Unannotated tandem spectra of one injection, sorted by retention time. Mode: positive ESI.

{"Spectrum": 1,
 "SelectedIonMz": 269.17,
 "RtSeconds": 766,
 "ions": {"140.950": 80, "145.051": 56, "205.095": 48, "209.077": 151, "210.150": 46, "211.074": 61, "223.022": 153, "224.152": 101, "225.093": 90, "227.115": 58, "233.013": 193, "240.996": 164, "251.068": 1000, "252.157": 112}}

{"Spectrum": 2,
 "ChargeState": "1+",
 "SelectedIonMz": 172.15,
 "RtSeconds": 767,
 "ions": {"71.983": 131, "72.998": 90, "88.939": 1000, "89.905": 690, "112.038": 43, "130.067": 82, "153.943": 138}}

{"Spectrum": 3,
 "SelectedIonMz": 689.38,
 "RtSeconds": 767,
 "ions": {"318.100": 69, "485.005": 52, "570.814": 56, "607.734": 94, "608.923": 64, "625.326": 45, "629.454": 50, "635.279": 91, "644.685": 45, "645.356": 125, "653.205": 205, "657.093": 125, "671.045": 1000, "671.873": 508}}

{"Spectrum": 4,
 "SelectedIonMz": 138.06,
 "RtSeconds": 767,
 "ions": {"83.950": 50, "94.008": 61, "95.881": 971, "96.869": 544, "109.905": 251, "111.024": 128, "118.994": 104, "120.037": 1000, "121.022": 241}}

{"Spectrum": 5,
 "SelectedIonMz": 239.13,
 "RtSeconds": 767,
 "ions": {"126.055": 81, "161.010": 58, "165.144": 40, "179.019": 69, "193.072": 111, "195.064": 43, "197.096": 115, "203.075": 119, "211.031": 79, "220.990": 1000, "222.006": 42}}

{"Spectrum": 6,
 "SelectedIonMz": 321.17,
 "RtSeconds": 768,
 "ions": {"257.052": 67, "261.142": 84, "274.981": 163, "276.081": 64, "285.076": 214, "293.185": 88, "303.110": 1000, "304.135": 73}}

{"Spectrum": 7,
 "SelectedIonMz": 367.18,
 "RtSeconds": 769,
 "ions": {"257.097": 41, "303.237": 53, "321.075": 153, "322.193": 86, "323.032": 55, "330.252": 47, "331.079": 148, "339.010": 50, "348.126": 80, "349.054": 1000, "349.983": 252}}

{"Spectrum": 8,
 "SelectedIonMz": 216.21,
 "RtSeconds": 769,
 "ions": {"171.182": 78, "174.067": 74, "174.807": 112, "188.191": 108, "198.087": 1000, "199.059": 462}}

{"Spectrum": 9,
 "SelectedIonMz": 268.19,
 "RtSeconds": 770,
 "ions": {"205.116": 173, "222.066": 58, "223.056": 1000, "232.197": 41, "240.096": 45, "250.123": 326, "250.992": 73}}

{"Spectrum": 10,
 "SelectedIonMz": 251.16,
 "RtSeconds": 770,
 "ions": {"187.037": 48, "189.049": 122, "191.011": 80, "193.094": 43, "205.102": 130, "209.107": 69, "215.063": 147, "223.095": 46, "233.032": 1000, "233.925": 41, "251.162": 131}}

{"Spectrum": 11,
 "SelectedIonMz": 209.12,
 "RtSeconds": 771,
 "ions": {"94.949": 55, "126.959": 51, "149.015": 116, "151.011": 109, "163.064": 82, "167.036": 79, "181.164": 66, "190.991": 1000}}

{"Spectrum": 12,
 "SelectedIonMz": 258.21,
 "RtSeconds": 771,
 "ions": {"138.131": 46, "177.210": 87, "195.109": 826, "198.043": 70, "200.123": 77, "211.980": 204, "212.954": 861, "214.068": 124, "216.189": 147, "217.018": 80, "230.125": 140, "230.917": 69, "240.001": 1000, "241.069": 604}}

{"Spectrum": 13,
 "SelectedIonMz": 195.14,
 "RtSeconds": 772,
 "ions": {"133.074": 47, "135.047": 83, "137.050": 154, "149.095": 81, "153.083": 116, "158.979": 52, "167.128": 89, "177.026": 1000, "178.051": 52}}

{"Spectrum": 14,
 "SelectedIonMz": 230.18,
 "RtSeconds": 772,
 "ions": {"170.192": 43, "171.022": 41, "184.088": 99, "187.164": 45, "188.178": 70, "194.023": 65, "195.070": 53, "198.069": 67, "202.100": 250, "211.992": 646, "213.052": 1000}}

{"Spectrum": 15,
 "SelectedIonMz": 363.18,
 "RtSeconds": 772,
 "ions": {"299.017": 65, "301.199": 40, "303.197": 49, "309.185": 49, "317.112": 155, "319.247": 96, "327.054": 222, "331.019": 41, "344.179": 184, "345.080": 1000, "346.009": 112}}

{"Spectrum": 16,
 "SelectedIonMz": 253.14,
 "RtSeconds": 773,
 "ions": {"123.055": 44, "163.033": 49, "175.114": 64, "179.010": 42, "189.140": 55, "192.980": 76, "194.998": 122, "197.138": 57, "206.983": 153, "217.021": 101, "225.132": 72, "235.044": 1000, "236.053": 72}}

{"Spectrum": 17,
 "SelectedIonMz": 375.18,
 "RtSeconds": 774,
 "ions": {"229.091": 54, "311.148": 59, "313.193": 67, "329.136": 150, "330.056": 54, "331.155": 61, "339.036": 154, "347.130": 41, "356.133": 158, "357.112": 1000, "358.111": 158}}

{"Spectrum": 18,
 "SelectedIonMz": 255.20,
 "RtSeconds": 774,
 "ions": {"153.019": 42, "176.992": 40, "190.966": 45, "195.050": 55, "196.125": 48, "197.062": 62, "209.057": 64, "210.989": 58, "212.991": 62, "219.182": 124, "226.996": 130, "236.988": 1000, "237.982": 121}}

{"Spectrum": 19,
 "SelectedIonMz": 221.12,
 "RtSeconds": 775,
 "ions": {"124.997": 48, "136.943": 87, "147.067": 60, "157.184": 48, "161.001": 138, "163.010": 92, "164.922": 180, "175.039": 235, "177.059": 117, "179.023": 252, "193.057": 201, "203.085": 1000, "204.032": 78, "206.092": 89}}

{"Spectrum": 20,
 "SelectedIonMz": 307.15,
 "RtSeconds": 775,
 "ions": {"233.008": 46, "243.113": 42, "246.914": 60, "261.163": 159, "262.072": 53, "263.147": 80, "271.121": 151, "275.097": 48, "279.071": 95, "288.096": 91, "289.024": 1000, "290.003": 97}}

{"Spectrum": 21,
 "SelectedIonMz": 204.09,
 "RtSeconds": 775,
 "ions": {"125.912": 588, "137.983": 66, "144.108": 40, "161.914": 42, "167.944": 328, "176.043": 103, "186.014": 1000, "186.890": 77}}

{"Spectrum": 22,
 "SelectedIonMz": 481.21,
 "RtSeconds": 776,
 "ions": {"419.160": 48, "427.253": 67, "434.186": 57, "435.166": 84, "436.222": 90, "437.284": 47, "444.241": 95, "445.097": 159, "453.208": 55, "462.108": 321, "463.090": 1000, "464.071": 151, "471.751": 50}}

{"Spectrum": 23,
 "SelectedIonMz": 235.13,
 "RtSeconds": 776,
 "ions": {"122.896": 296, "124.879": 75, "136.932": 68, "146.976": 143, "151.018": 59, "161.028": 162, "174.954": 168, "179.041": 220, "189.084": 156, "193.209": 101, "199.090": 70, "207.146": 102, "217.069": 1000, "218.147": 72}}

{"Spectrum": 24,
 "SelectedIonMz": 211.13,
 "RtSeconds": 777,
 "ions": {"94.991": 74, "109.063": 99, "134.951": 74, "148.999": 60, "151.014": 156, "152.954": 126, "164.940": 114, "169.124": 124, "175.070": 87, "183.034": 183, "192.999": 1000, "194.022": 80}}

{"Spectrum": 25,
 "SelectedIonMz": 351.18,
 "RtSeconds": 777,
 "ions": {"255.050": 43, "287.189": 62, "291.050": 87, "297.008": 43, "305.165": 136, "306.108": 50, "315.187": 130, "323.068": 72, "333.066": 1000, "334.185": 92}}

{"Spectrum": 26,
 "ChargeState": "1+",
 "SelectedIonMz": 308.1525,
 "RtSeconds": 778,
 "ions": {"114.012": 49, "185.055": 46, "204.094": 1000, "218.160": 57, "246.100": 165, "248.102": 40, "262.163": 53, "263.063": 68, "266.161": 71, "289.162": 103, "290.140": 362, "291.074": 133}}

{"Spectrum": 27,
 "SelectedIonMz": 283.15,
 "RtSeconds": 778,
 "ions": {"169.084": 47, "209.184": 52, "219.166": 40, "223.030": 79, "225.004": 46, "233.211": 47, "237.073": 203, "239.099": 65, "241.057": 48, "247.046": 167, "255.017": 97, "265.122": 1000, "265.992": 75}}

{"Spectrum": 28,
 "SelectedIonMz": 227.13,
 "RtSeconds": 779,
 "ions": {"164.892": 161, "167.095": 46, "181.055": 225, "185.135": 124, "191.197": 143, "195.148": 47, "199.026": 129, "208.992": 1000}}

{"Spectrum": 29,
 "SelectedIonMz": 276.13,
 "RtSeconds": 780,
 "ions": {"206.142": 71, "215.081": 46, "217.004": 49, "219.834": 47, "230.167": 163, "231.118": 69, "232.113": 70, "234.159": 99, "240.270": 50, "244.140": 65, "248.108": 80, "257.150": 41, "258.104": 1000, "259.033": 152}}

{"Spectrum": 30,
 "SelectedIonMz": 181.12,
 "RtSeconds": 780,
 "ions": {"94.870": 45, "107.083": 59, "109.075": 56, "120.989": 446, "123.086": 96, "134.927": 134, "137.028": 75, "138.993": 302, "139.944": 47, "145.076": 43, "153.112": 130, "163.032": 1000, "164.150": 115}}

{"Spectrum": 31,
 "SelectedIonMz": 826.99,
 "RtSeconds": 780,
 "ions": {"510.284": 86, "523.075": 93, "649.143": 112, "657.964": 91, "704.557": 81, "706.291": 117, "765.140": 80, "782.259": 298, "782.862": 104, "790.920": 193, "792.197": 87, "808.269": 1000, "809.017": 939, "810.333": 112}}

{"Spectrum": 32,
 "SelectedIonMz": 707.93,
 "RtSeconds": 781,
 "ions": {"536.232": 73, "630.378": 75, "647.234": 91, "655.199": 110, "662.992": 235, "663.529": 149, "664.289": 308, "671.243": 328, "672.159": 336, "673.253": 95, "676.182": 97, "689.182": 1000, "690.147": 764, "690.917": 105}}

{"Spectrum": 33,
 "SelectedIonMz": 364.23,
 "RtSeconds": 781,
 "ions": {"156.107": 103, "218.091": 83, "260.110": 1000, "322.110": 112, "346.130": 263, "347.146": 141}}

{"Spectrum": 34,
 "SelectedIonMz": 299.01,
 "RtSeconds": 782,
 "ions": {"153.024": 55, "154.001": 322, "235.012": 75, "238.162": 45, "239.016": 51, "252.114": 46, "253.074": 370, "254.133": 124, "257.207": 65, "262.986": 109, "270.139": 49, "280.079": 241, "281.016": 1000, "282.029": 117}}

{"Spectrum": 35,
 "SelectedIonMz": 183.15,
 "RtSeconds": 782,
 "ions": {"105.003": 43, "123.095": 158, "137.112": 101, "139.038": 80, "140.992": 130, "141.858": 550, "151.108": 80, "154.957": 172, "165.030": 1000}}

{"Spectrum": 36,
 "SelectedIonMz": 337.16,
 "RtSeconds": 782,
 "ions": {"191.105": 43, "273.182": 57, "277.102": 82, "291.035": 205, "293.074": 75, "295.310": 48, "301.095": 226, "305.231": 68, "309.167": 68, "319.003": 1000, "320.111": 145}}

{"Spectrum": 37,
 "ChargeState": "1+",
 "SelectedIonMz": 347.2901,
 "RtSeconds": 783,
 "ions": {"156.093": 108, "174.123": 829, "214.111": 1000, "329.065": 59}}

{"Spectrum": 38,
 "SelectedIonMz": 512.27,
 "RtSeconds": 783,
 "ions": {"173.079": 124, "349.237": 143, "367.177": 142, "448.980": 75, "449.966": 84, "451.249": 65, "458.884": 71, "466.212": 118, "468.352": 66, "469.200": 69, "476.170": 208, "477.041": 672, "494.207": 1000, "494.995": 566}}

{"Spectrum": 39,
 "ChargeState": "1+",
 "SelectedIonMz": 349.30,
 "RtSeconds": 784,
 "ions": {"156.096": 63, "174.120": 324, "175.077": 409, "176.131": 85, "214.126": 333, "215.190": 548, "216.139": 175, "285.120": 83, "289.046": 69, "303.055": 163, "304.045": 60, "313.052": 169, "331.123": 1000, "332.105": 149}}

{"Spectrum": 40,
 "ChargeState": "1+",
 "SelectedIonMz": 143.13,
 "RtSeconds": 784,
 "ions": {"82.922": 54, "83.927": 72, "96.907": 131, "100.948": 107, "101.898": 232, "106.996": 61, "114.913": 62, "124.921": 1000, "125.990": 52, "128.085": 63}}

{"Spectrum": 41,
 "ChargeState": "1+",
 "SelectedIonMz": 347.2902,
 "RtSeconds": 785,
 "ions": {"156.018": 124, "174.058": 843, "175.133": 227, "214.154": 1000, "215.091": 306, "329.994": 179, "331.005": 74}}

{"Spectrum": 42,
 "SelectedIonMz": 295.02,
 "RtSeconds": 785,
 "ions": {"106.922": 56, "131.033": 47, "148.978": 131, "167.022": 139, "231.247": 45, "235.071": 46, "248.206": 60, "249.001": 114, "250.129": 61, "252.195": 44, "259.075": 136, "267.090": 75, "276.163": 439, "277.014": 1000}}

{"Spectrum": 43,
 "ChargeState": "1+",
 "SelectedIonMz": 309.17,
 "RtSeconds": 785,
 "ions": {"204.066": 213, "205.018": 294, "230.979": 54, "245.174": 71, "249.145": 55, "263.022": 115, "264.171": 53, "265.034": 42, "273.045": 102, "280.951": 77, "290.223": 269, "291.100": 1000, "292.110": 92}}

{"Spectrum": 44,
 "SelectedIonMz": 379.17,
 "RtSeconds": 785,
 "ions": {"315.093": 64, "317.135": 50, "333.076": 164, "334.024": 45, "335.191": 50, "343.078": 230, "360.132": 72, "361.056": 1000, "362.070": 179}}

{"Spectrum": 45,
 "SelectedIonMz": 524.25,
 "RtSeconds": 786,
 "ions": {"461.194": 78, "462.152": 87, "471.207": 66, "477.794": 66, "478.313": 59, "479.103": 114, "480.283": 119, "481.132": 58, "488.219": 137, "489.078": 244, "496.269": 59, "505.249": 158, "506.125": 1000, "507.058": 347}}

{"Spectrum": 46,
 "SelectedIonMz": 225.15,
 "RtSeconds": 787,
 "ions": {"123.069": 43, "128.023": 48, "149.093": 83, "164.967": 110, "179.073": 118, "183.052": 81, "189.019": 126, "197.106": 64, "207.065": 1000, "208.008": 62}}

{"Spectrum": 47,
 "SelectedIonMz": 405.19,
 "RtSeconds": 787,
 "ions": {"322.903": 42, "343.160": 54, "345.089": 60, "358.991": 166, "361.108": 54, "369.177": 180, "377.172": 40, "387.133": 1000, "388.226": 83}}

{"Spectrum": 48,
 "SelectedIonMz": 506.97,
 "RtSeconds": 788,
 "ions": {"235.054": 150, "361.005": 98, "444.418": 57, "445.346": 64, "447.269": 78, "453.017": 60, "460.956": 115, "462.122": 71, "463.325": 79, "470.186": 147, "471.085": 226, "488.236": 582, "489.115": 1000, "490.136": 107}}

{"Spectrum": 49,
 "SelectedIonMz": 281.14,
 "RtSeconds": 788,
 "ions": {"221.078": 85, "223.073": 42, "235.131": 120, "239.156": 48, "245.079": 130, "253.082": 67, "262.160": 50, "263.040": 1000, "264.047": 77}}

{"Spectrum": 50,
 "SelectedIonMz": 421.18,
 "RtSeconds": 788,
 "ions": {"293.087": 59, "340.774": 42, "359.079": 42, "367.120": 42, "375.117": 140, "377.165": 58, "385.129": 200, "402.315": 53, "403.150": 1000, "404.101": 86}}

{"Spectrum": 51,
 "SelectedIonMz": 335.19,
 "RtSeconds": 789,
 "ions": {"207.101": 76, "271.117": 44, "275.200": 49, "289.121": 201, "289.985": 66, "291.171": 59, "299.228": 144, "317.044": 1000, "318.150": 90}}

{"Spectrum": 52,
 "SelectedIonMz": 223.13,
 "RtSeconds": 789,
 "ions": {"147.941": 46, "149.072": 90, "163.081": 101, "165.110": 47, "177.064": 251, "181.041": 114, "195.032": 71, "205.086": 1000, "206.138": 55}}

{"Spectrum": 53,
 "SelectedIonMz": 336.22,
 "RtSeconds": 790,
 "ions": {"117.019": 46, "118.974": 162, "190.032": 119, "234.113": 99, "276.085": 391, "290.165": 179, "291.131": 148, "293.077": 50, "294.141": 1000, "300.093": 118, "301.160": 50, "308.167": 69, "318.019": 827, "318.978": 306}}

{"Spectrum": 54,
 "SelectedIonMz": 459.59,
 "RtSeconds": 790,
 "ions": {"398.249": 42, "412.658": 41, "413.216": 55, "414.105": 77, "415.277": 87, "416.249": 42, "423.197": 160, "424.077": 66, "432.303": 50, "441.139": 1000, "442.136": 523, "443.104": 66}}

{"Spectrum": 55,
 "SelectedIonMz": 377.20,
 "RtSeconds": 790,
 "ions": {"313.139": 55, "317.167": 41, "330.105": 57, "331.166": 123, "332.061": 80, "333.136": 67, "341.017": 140, "349.145": 59, "358.199": 157, "359.068": 1000, "360.177": 99}}

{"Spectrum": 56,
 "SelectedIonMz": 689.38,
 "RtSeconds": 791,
 "ions": {"581.201": 67, "627.496": 98, "642.951": 120, "645.336": 236, "652.791": 63, "653.402": 117, "654.196": 172, "657.258": 83, "659.252": 74, "671.103": 1000, "671.750": 135, "672.288": 126, "679.491": 111, "680.394": 65}}

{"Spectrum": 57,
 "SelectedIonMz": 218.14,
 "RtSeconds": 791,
 "ions": {"167.862": 107, "186.089": 49, "190.099": 60, "200.041": 213, "201.000": 1000}}

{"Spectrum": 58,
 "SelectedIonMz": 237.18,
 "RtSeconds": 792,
 "ions": {"122.894": 49, "162.898": 60, "177.033": 92, "179.064": 95, "181.022": 41, "191.031": 147, "193.006": 47, "195.002": 93, "201.073": 120, "209.058": 85, "219.098": 1000}}

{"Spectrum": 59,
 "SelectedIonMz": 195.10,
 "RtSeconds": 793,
 "ions": {"95.046": 70, "135.095": 56, "137.004": 1000, "149.044": 53, "153.006": 205, "176.970": 452}}

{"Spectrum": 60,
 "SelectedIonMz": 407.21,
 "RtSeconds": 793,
 "ions": {"343.125": 79, "345.095": 48, "361.137": 204, "362.131": 51, "363.189": 79, "371.076": 220, "389.076": 1000, "389.985": 102}}

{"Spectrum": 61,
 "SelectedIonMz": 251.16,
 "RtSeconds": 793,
 "ions": {"121.012": 44, "173.195": 54, "179.021": 40, "187.134": 51, "189.115": 71, "190.998": 103, "204.962": 152, "207.021": 44, "208.919": 104, "215.105": 104, "223.148": 78, "233.108": 1000, "233.968": 62}}

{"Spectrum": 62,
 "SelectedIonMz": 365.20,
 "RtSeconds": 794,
 "ions": {"156.110": 45, "218.100": 48, "260.161": 479, "261.268": 86, "285.049": 47, "305.133": 49, "319.040": 166, "321.220": 84, "322.085": 43, "329.153": 165, "346.061": 43, "347.038": 1000, "348.083": 104}}

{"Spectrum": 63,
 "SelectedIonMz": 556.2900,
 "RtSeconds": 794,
 "ions": {"172.934": 125, "261.005": 59, "305.248": 53, "393.083": 65, "411.155": 173, "477.138": 131, "493.219": 73, "511.169": 55, "512.239": 93, "520.166": 151, "521.120": 1000, "537.148": 119, "538.116": 686, "539.171": 584}}

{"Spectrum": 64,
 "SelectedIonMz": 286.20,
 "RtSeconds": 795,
 "ions": {"158.015": 88, "197.080": 80, "209.160": 57, "226.167": 746, "227.156": 68, "233.178": 60, "240.152": 171, "241.017": 564, "244.192": 63, "249.983": 123, "258.064": 213, "268.036": 1000, "268.962": 525, "274.243": 57}}

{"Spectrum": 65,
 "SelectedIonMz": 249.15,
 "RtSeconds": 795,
 "ions": {"159.142": 43, "163.183": 45, "165.035": 94, "177.138": 52, "189.224": 118, "193.117": 48, "203.061": 191, "205.127": 59, "206.095": 48, "207.085": 82, "213.140": 58, "221.167": 133, "231.041": 1000, "232.045": 59}}

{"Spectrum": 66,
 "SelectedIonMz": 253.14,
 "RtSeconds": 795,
 "ions": {"106.980": 346, "125.017": 112, "153.029": 52, "193.087": 53, "206.940": 56, "217.134": 85, "225.107": 53, "235.026": 1000}}

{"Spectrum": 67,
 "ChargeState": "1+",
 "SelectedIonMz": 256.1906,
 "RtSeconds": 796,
 "ions": {"149.999": 81, "196.055": 89, "210.023": 129, "210.882": 756, "211.878": 123, "213.011": 87, "214.110": 87, "219.907": 92, "221.004": 106, "224.039": 249, "228.150": 147, "229.209": 79, "238.075": 1000, "239.054": 787}}

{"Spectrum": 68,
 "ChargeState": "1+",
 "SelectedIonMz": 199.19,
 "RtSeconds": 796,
 "ions": {"82.929": 46, "122.079": 43, "139.122": 44, "152.968": 100, "156.088": 56, "156.942": 122, "157.830": 73, "163.111": 61, "171.120": 63, "181.017": 1000, "182.003": 50, "184.085": 75}}

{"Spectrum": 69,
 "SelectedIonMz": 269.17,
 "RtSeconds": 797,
 "ions": {"169.051": 68, "209.141": 97, "215.059": 40, "223.102": 77, "225.149": 49, "226.912": 54, "233.181": 91, "241.147": 288, "251.024": 1000, "252.027": 113}}

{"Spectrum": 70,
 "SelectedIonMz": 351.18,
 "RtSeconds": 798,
 "ions": {"291.241": 50, "305.146": 127, "306.001": 46, "306.950": 56, "315.042": 170, "333.072": 1000, "334.061": 98}}

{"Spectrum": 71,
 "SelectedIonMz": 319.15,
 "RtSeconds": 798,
 "ions": {"245.075": 49, "255.219": 57, "259.208": 61, "273.093": 219, "275.066": 90, "283.026": 124, "291.106": 63, "301.092": 1000, "302.074": 67}}

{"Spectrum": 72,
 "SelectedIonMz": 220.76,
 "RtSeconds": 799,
 "ions": {"151.084": 82, "160.950": 146, "162.947": 132, "164.950": 108, "174.177": 82, "174.997": 147, "177.066": 111, "177.996": 194, "179.041": 234, "192.030": 161, "193.183": 274, "202.081": 433, "203.037": 1000, "204.147": 119}}

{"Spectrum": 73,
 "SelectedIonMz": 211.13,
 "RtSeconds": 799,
 "ions": {"151.008": 90, "153.075": 61, "165.033": 50, "167.085": 46, "169.147": 67, "175.020": 224, "183.095": 127, "192.981": 1000, "193.936": 78}}

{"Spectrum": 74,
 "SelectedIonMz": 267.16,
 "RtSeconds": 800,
 "ions": {"197.117": 41, "203.025": 45, "205.150": 48, "207.002": 43, "220.931": 108, "222.967": 67, "231.036": 102, "239.048": 66, "249.045": 1000, "250.169": 45}}

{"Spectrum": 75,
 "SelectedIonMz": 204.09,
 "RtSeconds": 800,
 "ions": {"125.970": 654, "138.002": 151, "143.989": 73, "158.143": 63, "160.058": 64, "162.115": 138, "162.895": 45, "167.974": 270, "172.078": 40, "176.080": 145, "185.996": 1000, "187.123": 44}}

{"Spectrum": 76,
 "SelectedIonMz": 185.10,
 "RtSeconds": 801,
 "ions": {"90.932": 316, "93.000": 618, "95.006": 736, "106.960": 113, "108.976": 1000, "125.048": 60, "127.044": 46, "129.021": 62, "132.990": 49, "135.007": 858, "138.978": 41, "157.082": 156, "166.935": 540, "168.059": 41}}

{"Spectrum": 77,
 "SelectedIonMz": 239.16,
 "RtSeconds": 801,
 "ions": {"133.021": 60, "150.988": 127, "179.080": 65, "181.075": 45, "192.983": 74, "203.066": 90, "221.074": 1000, "222.078": 46}}

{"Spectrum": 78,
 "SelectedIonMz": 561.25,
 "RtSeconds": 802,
 "ions": {"327.092": 68, "345.118": 92, "415.261": 112, "433.227": 630, "473.193": 269, "499.281": 87, "514.571": 62, "516.736": 82, "517.377": 61, "525.258": 279, "542.226": 337, "543.133": 1000, "544.026": 199, "552.048": 62}}

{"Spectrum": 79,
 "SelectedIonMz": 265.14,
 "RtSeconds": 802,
 "ions": {"204.942": 105, "219.066": 192, "221.029": 73, "229.214": 95, "237.113": 97, "247.077": 1000, "247.965": 74}}

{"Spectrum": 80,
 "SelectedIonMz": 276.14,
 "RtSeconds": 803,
 "ions": {"203.126": 76, "204.012": 109, "216.144": 57, "220.079": 64, "230.158": 228, "231.142": 80, "232.151": 148, "233.132": 186, "234.096": 139, "240.197": 53, "244.036": 56, "248.167": 152, "258.074": 1000, "259.162": 193}}

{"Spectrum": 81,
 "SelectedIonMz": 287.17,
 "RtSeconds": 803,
 "ions": {"143.079": 60, "160.084": 42, "199.014": 46, "226.105": 151, "227.147": 117, "241.051": 100, "243.190": 51, "245.088": 53, "251.052": 136, "259.291": 97, "269.054": 1000, "269.973": 75}}

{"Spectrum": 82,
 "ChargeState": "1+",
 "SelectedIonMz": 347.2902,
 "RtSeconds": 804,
 "ions": {"156.015": 102, "174.084": 931, "214.094": 1000, "329.092": 92}}

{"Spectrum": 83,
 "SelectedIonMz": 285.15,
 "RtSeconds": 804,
 "ions": {"239.080": 128, "241.027": 40, "243.063": 214, "249.158": 112, "257.043": 72, "267.047": 1000, "268.126": 76}}

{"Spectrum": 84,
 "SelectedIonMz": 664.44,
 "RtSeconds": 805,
 "ions": {"500.860": 57, "577.236": 66, "600.100": 81, "602.076": 86, "604.179": 62, "609.995": 71, "620.239": 127, "621.248": 87, "628.145": 204, "629.055": 98, "643.061": 71, "646.144": 1000, "647.052": 435, "655.052": 150}}

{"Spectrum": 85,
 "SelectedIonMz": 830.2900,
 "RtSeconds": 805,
 "ions": {"357.311": 90, "475.232": 72, "702.303": 93, "748.331": 116, "768.633": 76, "777.003": 107, "785.142": 161, "785.992": 245, "794.362": 153, "811.254": 120, "812.287": 1000, "813.099": 91, "817.300": 98, "821.618": 77}}

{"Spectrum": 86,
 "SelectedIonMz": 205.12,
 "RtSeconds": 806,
 "ions": {"120.960": 138, "122.972": 68, "144.986": 60, "146.942": 143, "149.092": 44, "158.981": 66, "163.052": 168, "177.106": 84, "187.035": 1000, "187.983": 51}}

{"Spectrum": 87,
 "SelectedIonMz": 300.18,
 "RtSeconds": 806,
 "ions": {"240.180": 159, "241.196": 182, "254.164": 85, "255.067": 185, "256.210": 134, "257.241": 62, "258.103": 73, "264.110": 148, "265.187": 109, "267.938": 58, "272.214": 97, "281.269": 63, "282.023": 932, "283.022": 1000}}

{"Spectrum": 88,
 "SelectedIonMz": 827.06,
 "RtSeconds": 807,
 "ions": {"395.323": 63, "510.159": 67, "557.209": 75, "754.481": 68, "755.680": 95, "766.399": 73, "773.216": 86, "781.950": 130, "783.133": 117, "790.195": 137, "791.122": 287, "800.364": 65, "808.169": 645, "809.138": 1000}}

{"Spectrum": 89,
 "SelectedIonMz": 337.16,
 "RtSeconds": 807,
 "ions": {"273.191": 58, "277.051": 52, "291.114": 217, "292.005": 41, "293.222": 42, "294.114": 43, "300.970": 168, "305.183": 46, "309.107": 50, "319.044": 1000, "320.032": 113}}

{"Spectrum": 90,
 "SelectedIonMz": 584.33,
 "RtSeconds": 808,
 "ions": {"261.204": 189, "279.041": 99, "411.254": 76, "433.190": 268, "520.344": 65, "521.140": 845, "537.942": 150, "538.971": 286, "540.262": 181, "548.039": 72, "548.942": 157, "566.166": 1000, "567.152": 510, "575.681": 106}}

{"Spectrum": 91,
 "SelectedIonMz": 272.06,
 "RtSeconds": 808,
 "ions": {"226.078": 50, "227.976": 45, "230.106": 57, "244.144": 50, "253.215": 80, "254.071": 1000, "255.142": 220}}

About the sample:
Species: Ircinia campana
Acquired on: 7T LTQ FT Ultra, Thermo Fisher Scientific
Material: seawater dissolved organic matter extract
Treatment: exhalent seawater
Setting: near-shore hard bottom reef
Method: reverse phase LC, positive ESI, FT-ICR
Title: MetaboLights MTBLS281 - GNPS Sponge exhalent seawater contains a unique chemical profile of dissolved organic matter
